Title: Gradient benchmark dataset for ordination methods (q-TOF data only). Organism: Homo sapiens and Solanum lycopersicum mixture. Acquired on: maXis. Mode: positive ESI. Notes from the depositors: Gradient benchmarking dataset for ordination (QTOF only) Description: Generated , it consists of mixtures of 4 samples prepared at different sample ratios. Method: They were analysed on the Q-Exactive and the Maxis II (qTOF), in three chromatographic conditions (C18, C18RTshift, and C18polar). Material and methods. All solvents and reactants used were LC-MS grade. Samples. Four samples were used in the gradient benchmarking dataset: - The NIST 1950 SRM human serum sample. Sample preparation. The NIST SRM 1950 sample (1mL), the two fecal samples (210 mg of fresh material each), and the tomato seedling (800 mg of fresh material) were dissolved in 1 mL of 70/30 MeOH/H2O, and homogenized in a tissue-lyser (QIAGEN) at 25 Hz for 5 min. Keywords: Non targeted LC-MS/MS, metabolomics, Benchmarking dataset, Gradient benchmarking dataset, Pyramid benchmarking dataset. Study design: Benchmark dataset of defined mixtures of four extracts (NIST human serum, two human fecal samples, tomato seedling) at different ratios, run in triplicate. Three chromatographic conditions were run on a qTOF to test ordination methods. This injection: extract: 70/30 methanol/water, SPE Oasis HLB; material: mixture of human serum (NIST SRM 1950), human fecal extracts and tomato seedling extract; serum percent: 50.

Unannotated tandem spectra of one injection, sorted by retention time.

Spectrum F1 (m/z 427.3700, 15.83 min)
137.0954:106 149.0967:93 163.1166:119 165.0924:999 166.0992:135 177.0890:144 189.0939:64 191.1084:192 205.1240:186 289.2203:47

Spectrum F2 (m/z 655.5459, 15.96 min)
106.0493:316 145.0620:999 163.0693:312 233.2262:338 251.2349:747 280.2650:876 308.2592:932 326.2716:399 395.2889:415 413.2974:236

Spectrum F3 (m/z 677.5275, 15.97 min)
128.0327:270 348.2498:168 435.2838:999 436.2830:147 590.4767:719 591.4780:220 615.5052:118 659.5000:343 660.4995:177 675.5057:118

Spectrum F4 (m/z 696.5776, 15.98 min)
147.1183:138 158.0823:168 161.1300:124 201.1657:139 215.1836:204 321.2571:161 339.2725:273 340.2763:126 414.3004:999 415.3027:309

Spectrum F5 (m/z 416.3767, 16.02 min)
107.0839:59 135.0819:73 150.0682:257 151.0775:999 152.0843:219 153.0552:46 164.0834:44 177.0930:72 191.1076:280 205.1203:73

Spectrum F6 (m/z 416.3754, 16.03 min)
122.0718:44 123.0807:64 135.0813:55 150.0692:246 151.0760:999 152.0824:159 164.0862:46 177.0935:93 191.1080:259 192.1127:33

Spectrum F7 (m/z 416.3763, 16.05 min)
122.0736:39 123.0805:31 150.0687:231 151.0766:999 152.0813:158 164.0850:29 177.0921:80 191.1078:263 192.1121:38 205.1240:28

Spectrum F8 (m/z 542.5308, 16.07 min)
240.2716:187 250.9967:122 252.2694:999 253.2772:287 270.2785:990 271.2867:127 272.2612:208 506.4928:222 524.5012:840 525.5099:304

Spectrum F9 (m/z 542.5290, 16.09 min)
109.1020:94 240.2670:196 252.2683:947 253.2725:211 270.2792:999 271.2833:210 272.2570:224 506.4906:186 524.5012:894 525.5049:392

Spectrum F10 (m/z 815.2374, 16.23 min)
167.0577:300 225.0447:233 239.0973:560 299.0620:999 300.0610:238 355.0700:940 356.0660:292 357.0709:214 359.0301:481 373.0806:232

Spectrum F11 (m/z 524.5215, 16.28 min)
100.0700:36 242.2444:36 252.2717:215 264.2696:999 265.1060:47 265.2704:305 266.2715:51 279.1256:46 282.2776:249 293.1691:39

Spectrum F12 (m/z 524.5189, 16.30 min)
252.2712:95 253.2733:34 264.2687:999 265.2726:140 266.2764:36 282.2793:177 283.2800:32

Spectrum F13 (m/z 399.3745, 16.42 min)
91.0578:122 95.0829:101 97.0662:683 109.0655:999 110.0701:134 123.0822:242 159.1152:108 163.1131:108 185.1362:119 381.3468:149

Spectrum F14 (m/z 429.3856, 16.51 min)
149.0972:111 163.1135:130 164.0858:106 165.0924:999 166.0959:123 175.1138:81 177.0921:196 191.1068:239 205.1229:235 219.1402:84

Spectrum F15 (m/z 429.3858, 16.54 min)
137.0956:51 149.0974:76 163.1132:100 164.0839:151 165.0922:999 166.0962:95 177.0922:138 191.1078:149 205.1231:186 219.1394:60

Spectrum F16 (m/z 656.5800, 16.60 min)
121.0646:146 123.1199:156 163.1543:126 282.2794:999 283.2787:157 355.2692:114 377.2726:230 461.2569:129 621.5125:143 639.5388:179

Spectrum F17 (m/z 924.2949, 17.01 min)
223.0732:216 299.0709:400 355.0794:999 356.0825:336 359.0414:615 360.0424:185 371.1110:392 372.1157:174 429.0982:273 445.1297:177
